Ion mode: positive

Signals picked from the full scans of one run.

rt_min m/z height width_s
15.17 702.539 1.9e1 11
15.17 106.906 1.0e1 22
15.17 424.358 9.1e0 8
15.17 281.046 7.0e0 12
15.18 142.993 1.3e1 5
15.18 112.963 1.2e1 7
15.18 156.991 9.1e0 16
15.18 523.858 9.1e0 8
15.18 572.440 8.1e0 6
15.20 483.830 1.0e1 11
15.20 468.393 7.1e0 11
15.22 536.159 1.7e1 11
15.22 172.988 1.5e1 11
15.22 183.964 1.3e1 12
15.22 619.267 1.0e1 10
15.22 717.196 8.1e0 7
15.22 112.089 5.1e0 18
15.22 443.320 5.1e0 8
15.24 116.965 1.0e1 6
15.25 187.924 9.1e0 8
15.27 102.505 9.1e0 7
15.27 653.243 7.1e0 7
15.29 284.909 1.4e1 19
15.29 153.129 1.0e1 10
15.29 571.464 1.0e1 10
15.29 100.106 4.1e0 12
15.30 540.451 1.6e1 6
15.30 171.146 1.0e1 11
15.34 703.538 1.4e1 10
15.34 112.517 7.1e0 9
15.35 927.249 1.8e1 34
15.35 482.833 1.5e1 12
15.35 496.427 1.5e1 8
15.35 656.287 4.1e0 9
15.37 482.408 1.9e1 6
15.37 452.389 1.5e1 7
15.37 108.516 1.1e1 11
15.37 410.356 6.1e0 9
15.39 611.182 1.1e1 9
15.39 102.509 1.0e1 8
